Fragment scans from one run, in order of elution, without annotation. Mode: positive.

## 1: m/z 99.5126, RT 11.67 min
# TALL (above 20% of base peak)
97.010; 88.005; 98.007; 79.000
# MEDIUM (5-20%)
89.002

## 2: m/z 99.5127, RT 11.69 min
# TALL (above 20% of base peak)
88.003; 97.006; 98.011; 92.946

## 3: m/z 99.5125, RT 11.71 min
# TALL (above 20% of base peak)
97.009; 88.001; 98.006

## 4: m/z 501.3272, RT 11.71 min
# TALL (above 20% of base peak)
250.159
# MEDIUM (5-20%)
251.163; 235.137; 234.128; 220.109; 252.173; 221.110; 501.331
# SHORT (below 5%)
236.141; 229.085; 344.096; 175.005; 499.301

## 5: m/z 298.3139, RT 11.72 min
# TALL (above 20% of base peak)
298.311
# MEDIUM (5-20%)
296.294; 251.904; 233.897; 192.877; 102.093; 176.027; 87.061; 110.899; 231.101; 258.069; 175.041; 215.897; 235.900; 239.131; 285.688; 258.274; 135.104; 217.869; 270.070; 275.918; 296.250
# SHORT (below 5%)
184.892; 274.949; 287.893; 88.040; 256.922; 225.864

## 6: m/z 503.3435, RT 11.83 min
# TALL (above 20% of base peak)
252.175
# MEDIUM (5-20%)
253.175; 181.086; 196.110
# SHORT (below 5%)
503.346; 180.080; 184.108; 222.124; 251.162; 182.098; 183.109

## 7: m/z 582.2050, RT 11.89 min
# TALL (above 20% of base peak)
299.064; 355.071; 225.045; 519.136; 223.061; 371.104; 503.109; 300.069
# MEDIUM (5-20%)
301.061; 285.013; 415.042; 504.111; 283.038; 265.020; 445.126; 357.067; 427.684; 149.048; 326.956; 373.101; 505.111; 288.966; 371.791; 251.087; 520.148; 187.021; 245.034; 522.193

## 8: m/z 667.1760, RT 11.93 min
# TALL (above 20% of base peak)
429.087; 359.028; 225.043; 239.091; 360.022; 430.087; 299.063
# MEDIUM (5-20%)
149.042; 355.086; 355.061; 431.093; 361.029; 221.088; 165.084; 374.085; 286.013; 356.075; 429.021; 151.042; 341.017; 167.055; 341.262; 295.106; 343.016; 373.073; 190.908; 226.047; 419.993

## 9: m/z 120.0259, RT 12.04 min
# TALL (above 20% of base peak)
106.020; 115.017; 109.012; 114.980; 96.944; 98.006; 120.022

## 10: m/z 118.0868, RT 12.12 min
# TALL (above 20% of base peak)
118.085
# MEDIUM (5-20%)
94.946

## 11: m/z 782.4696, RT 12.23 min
# TALL (above 20% of base peak)
250.159
# MEDIUM (5-20%)
252.175; 335.258; 251.161; 235.137; 499.307; 234.126; 184.072; 339.295; 617.523; 340.297
# SHORT (below 5%)
236.135; 261.217; 500.315; 205.090; 220.116; 497.309; 196.113; 341.302; 181.098; 352.805; 599.509; 778.557

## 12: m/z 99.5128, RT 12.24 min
# TALL (above 20% of base peak)
97.009; 88.003
# MEDIUM (5-20%)
98.007; 92.947

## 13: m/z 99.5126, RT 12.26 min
# TALL (above 20% of base peak)
99.512; 97.011
# MEDIUM (5-20%)
97.510; 88.005; 92.950

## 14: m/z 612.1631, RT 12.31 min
# TALL (above 20% of base peak)
299.064; 223.064; 297.084; 355.070; 225.044; 356.072; 224.064; 300.062; 612.165
# MEDIUM (5-20%)
373.083; 595.131; 357.065; 226.040; 285.012; 301.057; 298.073; 371.103; 281.052; 597.138; 227.040; 596.137; 207.036; 283.031; 267.000; 167.056; 372.105; 375.068; 424.729

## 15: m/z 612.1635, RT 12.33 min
# TALL (above 20% of base peak)
299.062; 297.083; 355.069; 225.043; 223.067; 373.083; 356.070; 371.105; 298.081
# MEDIUM (5-20%)
300.064; 595.129; 283.031; 285.008; 224.066; 281.051; 596.135; 357.072; 226.044; 374.085; 301.054; 267.004; 375.080; 372.095; 227.026; 597.141; 356.030
# SHORT (below 5%)
286.006; 285.140

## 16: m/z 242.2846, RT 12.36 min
# TALL (above 20% of base peak)
242.287
# MEDIUM (5-20%)
198.000; 233.909; 173.058; 131.057; 148.086; 212.122; 189.055; 201.073; 201.961; 161.974; 236.882

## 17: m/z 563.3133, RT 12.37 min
# TALL (above 20% of base peak)
563.314; 403.189
# MEDIUM (5-20%)
404.194
# SHORT (below 5%)
403.117; 560.445; 276.865; 299.000; 316.365; 347.680; 102.068; 179.110; 527.812; 561.365; 159.115; 268.119; 382.046; 556.805; 429.207; 490.726; 496.923

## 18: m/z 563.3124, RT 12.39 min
# TALL (above 20% of base peak)
563.313; 403.187
# MEDIUM (5-20%)
404.191; 184.889; 122.996; 560.500; 311.036; 444.246; 185.077; 139.047; 274.966; 395.759; 502.793; 560.817; 234.134; 300.953; 313.167; 496.316; 429.749; 561.320
# SHORT (below 5%)
193.082; 478.691; 522.959; 217.116; 158.963; 331.298; 475.794; 502.603

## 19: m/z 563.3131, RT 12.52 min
# TALL (above 20% of base peak)
403.189; 563.315; 404.194
# MEDIUM (5-20%)
405.199; 397.258; 516.881
# SHORT (below 5%)
184.888; 561.492; 310.302; 400.762; 507.240; 387.201; 185.895; 225.881; 346.777; 193.121; 151.089; 427.106; 175.038; 234.107; 334.114; 390.136; 425.210; 427.744; 239.080; 399.094; 429.077; 238.728

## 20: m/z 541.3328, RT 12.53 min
# TALL (above 20% of base peak)
381.207; 541.329; 382.211
# MEDIUM (5-20%)
325.144; 339.156; 257.083; 297.116; 313.141; 184.888; 326.147; 241.084; 381.142; 475.290
# SHORT (below 5%)
340.159; 382.172; 244.164; 311.162; 352.169; 538.404; 336.203; 268.992; 273.152; 255.115; 310.118; 401.258; 188.077; 197.061; 284.817

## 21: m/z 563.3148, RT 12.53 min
# TALL (above 20% of base peak)
563.312; 403.185; 404.193
# MEDIUM (5-20%)
561.330; 284.817; 222.053; 503.392; 118.960; 121.008; 225.138; 375.151; 397.264
# SHORT (below 5%)
184.889; 208.107; 115.962; 228.876; 166.050; 421.202; 174.126; 447.715; 561.811; 276.052; 158.958; 404.109; 90.977; 282.810; 298.174; 492.700

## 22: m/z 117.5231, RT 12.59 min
# TALL (above 20% of base peak)
94.942; 75.055; 114.024

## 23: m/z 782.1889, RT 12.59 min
# TALL (above 20% of base peak)
782.187; 355.071
# MEDIUM (5-20%)
300.062; 357.069; 301.062; 223.063; 373.098; 371.097; 374.102; 286.016; 252.176; 356.073; 299.060; 779.229; 360.028; 225.043; 226.043; 167.056; 297.085; 447.122; 358.073; 285.008; 372.097; 169.052; 283.036; 429.088; 299.083; 227.044

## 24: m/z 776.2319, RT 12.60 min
# TALL (above 20% of base peak)
371.100; 299.060; 355.070; 445.119; 372.104; 359.029; 223.063; 225.045; 356.070; 429.089; 446.119; 776.231; 297.081
# MEDIUM (5-20%)
285.008; 373.098; 167.056; 357.068; 281.052; 447.114; 503.111; 519.138; 300.064; 360.030; 741.193; 520.142; 742.197; 301.060; 298.081

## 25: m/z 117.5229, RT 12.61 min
# TALL (above 20% of base peak)
112.953; 94.945; 75.945; 76.933

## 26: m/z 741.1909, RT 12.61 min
# TALL (above 20% of base peak)
299.062; 503.110; 167.057; 344.969; 239.095; 356.067; 415.038; 359.028; 300.059; 429.081; 225.043
# MEDIUM (5-20%)
599.510; 324.996; 105.075; 597.486; 360.026; 355.073; 345.975; 504.129; 148.999; 346.969; 504.096; 739.528; 282.055; 341.018; 506.117; 285.015; 168.053

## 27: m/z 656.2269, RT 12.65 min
# TALL (above 20% of base peak)
355.069; 299.062; 371.105; 356.072; 285.010; 372.101; 223.069; 225.047; 267.002
# MEDIUM (5-20%)
239.097; 594.165; 359.065; 226.044; 445.124; 447.124; 300.073; 208.909; 167.052; 286.013; 298.082; 303.019; 497.348; 446.127; 357.067; 269.003; 373.105; 284.039; 287.008

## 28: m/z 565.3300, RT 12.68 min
# TALL (above 20% of base peak)
565.333
# SHORT (below 5%)
184.889; 497.269; 310.312; 294.146; 90.972; 322.110; 403.186; 168.019; 200.844; 282.280; 563.464; 401.751; 523.270; 80.948; 284.799; 309.321; 428.140; 563.354; 324.921; 382.743; 403.767; 141.008; 277.962; 436.787; 518.318; 234.131; 406.746

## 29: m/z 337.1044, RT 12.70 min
# TALL (above 20% of base peak)
337.106
# MEDIUM (5-20%)
137.073; 236.884; 254.023; 294.141; 333.710; 118.871; 303.298; 193.191; 275.200; 191.900; 320.781; 140.068; 335.223; 97.100; 200.042
# SHORT (below 5%)
170.156; 218.870; 93.952; 295.183; 228.056

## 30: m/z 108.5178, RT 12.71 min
# TALL (above 20% of base peak)
108.519; 99.512; 98.508; 106.016

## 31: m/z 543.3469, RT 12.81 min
# TALL (above 20% of base peak)
543.349; 381.205; 382.207
# MEDIUM (5-20%)
382.177; 325.143; 277.854; 271.092; 257.081; 338.200; 184.883; 381.145; 269.091; 339.199; 229.086; 250.165; 180.040; 250.247; 283.138; 468.314; 381.121
# SHORT (below 5%)
324.172; 426.268; 443.419; 448.689; 376.200; 400.702; 474.272; 481.790

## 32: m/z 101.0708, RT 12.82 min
# TALL (above 20% of base peak)
101.071; 98.007

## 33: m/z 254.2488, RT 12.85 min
# TALL (above 20% of base peak)
254.253; 212.239; 184.890
# MEDIUM (5-20%)
233.895; 213.103; 153.099; 195.140; 83.083; 237.007; 186.888; 214.019; 168.069; 142.991

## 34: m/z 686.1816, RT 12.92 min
# TALL (above 20% of base peak)
299.063; 355.068; 225.044; 223.065; 686.177; 371.101; 285.011; 359.029; 373.095; 281.050; 226.043; 372.098; 429.087
# MEDIUM (5-20%)
357.072; 283.037; 297.082; 300.065; 207.031; 356.072; 286.009; 224.064; 227.054; 227.033; 374.091; 190.902; 301.060; 447.091; 361.029

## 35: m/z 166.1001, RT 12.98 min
# TALL (above 20% of base peak)
166.097; 124.085
# MEDIUM (5-20%)
125.080; 83.059; 137.076; 106.062; 149.079; 123.106; 123.064; 126.104
# SHORT (below 5%)
123.089

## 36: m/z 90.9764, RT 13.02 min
# TALL (above 20% of base peak)
88.005

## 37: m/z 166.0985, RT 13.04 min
# TALL (above 20% of base peak)
166.100
# MEDIUM (5-20%)
124.089; 84.052; 150.080; 139.985; 149.056; 125.094; 149.078; 121.048
# SHORT (below 5%)
107.031; 109.075; 113.022; 123.092

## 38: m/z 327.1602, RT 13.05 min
# TALL (above 20% of base peak)
261.895; 279.903; 158.963; 271.097; 285.119; 228.901; 262.892; 241.046; 297.116; 90.977; 192.874; 270.084; 233.898
# MEDIUM (5-20%)
238.876; 281.898; 255.075; 284.911; 230.834; 220.867; 197.067; 210.885; 235.889; 239.886; 263.891; 224.865; 239.070; 258.885; 228.874

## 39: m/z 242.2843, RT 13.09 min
# TALL (above 20% of base peak)
242.282
# MEDIUM (5-20%)
107.969; 125.132; 238.872; 163.083; 182.063; 231.905; 136.125; 174.033; 200.073; 175.039; 200.120; 219.036; 228.896; 133.976; 167.066; 202.992; 133.106; 184.883; 198.220; 202.867

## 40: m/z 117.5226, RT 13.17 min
# TALL (above 20% of base peak)
76.952; 94.947; 76.933; 85.037

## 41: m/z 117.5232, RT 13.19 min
# TALL (above 20% of base peak)
76.934; 115.961; 96.047

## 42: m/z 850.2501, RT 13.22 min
# TALL (above 20% of base peak)
355.070; 371.102; 445.118; 299.061; 359.029; 850.250; 223.063; 225.043; 285.011; 372.104; 356.071; 429.088; 297.083
# MEDIUM (5-20%)
446.119; 357.068; 167.058; 373.097; 300.064; 815.217; 360.029; 281.054; 286.011; 519.135; 817.211; 503.111; 301.063; 149.044; 374.094

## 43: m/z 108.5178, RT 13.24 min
# TALL (above 20% of base peak)
106.015

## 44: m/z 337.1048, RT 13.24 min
# TALL (above 20% of base peak)
337.104
# MEDIUM (5-20%)
135.926; 167.065; 253.857
# SHORT (below 5%)
190.907; 335.228; 277.973; 303.797; 80.947; 279.941; 296.188; 222.973; 321.255; 101.070; 331.805; 335.127; 335.189; 107.084

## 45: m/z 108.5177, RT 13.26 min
# TALL (above 20% of base peak)
97.009

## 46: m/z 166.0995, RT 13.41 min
# TALL (above 20% of base peak)
166.098; 124.087
# MEDIUM (5-20%)
125.084; 126.095; 80.949; 148.051; 148.088; 149.097; 115.963; 110.023; 121.075; 108.083; 123.090
# SHORT (below 5%)
83.061

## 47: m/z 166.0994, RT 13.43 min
# TALL (above 20% of base peak)
166.102; 124.083
# MEDIUM (5-20%)
83.058; 138.071; 135.008; 85.037; 124.041; 126.086; 157.978; 138.984; 125.109; 149.066; 80.949
# SHORT (below 5%)
125.082; 147.929

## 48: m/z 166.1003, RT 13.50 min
# TALL (above 20% of base peak)
166.098; 125.082
# MEDIUM (5-20%)
126.102; 149.069; 149.097; 120.086; 123.091; 138.095; 83.062; 124.087; 150.095; 107.966; 80.944; 137.105
# SHORT (below 5%)
107.062

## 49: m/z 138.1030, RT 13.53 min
# TALL (above 20% of base peak)
138.101
# SHORT (below 5%)
97.042; 96.053; 80.951; 112.050; 116.973; 126.963; 110.062

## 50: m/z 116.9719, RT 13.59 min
# TALL (above 20% of base peak)
116.971
# MEDIUM (5-20%)
76.934; 75.054; 103.053; 110.916; 74.938

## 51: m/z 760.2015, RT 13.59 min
# TALL (above 20% of base peak)
760.194; 223.063; 371.099; 299.062; 225.044; 355.074; 356.067; 281.055; 429.088; 285.008; 359.035
# MEDIUM (5-20%)
300.070; 372.104; 757.514; 360.042; 297.082; 284.979; 229.044; 267.002; 758.000; 357.068; 137.105; 199.181; 433.279; 745.535; 316.195; 734.259; 117.093

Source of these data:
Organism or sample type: Citrus sinensis
Instrument: maXis 4G
Preparation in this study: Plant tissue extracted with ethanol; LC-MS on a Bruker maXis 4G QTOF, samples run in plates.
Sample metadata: strain: Hamlin; hlb disease rating: 1; material: Roots; health: Survivor; genotype: rootstock: Swingle
Data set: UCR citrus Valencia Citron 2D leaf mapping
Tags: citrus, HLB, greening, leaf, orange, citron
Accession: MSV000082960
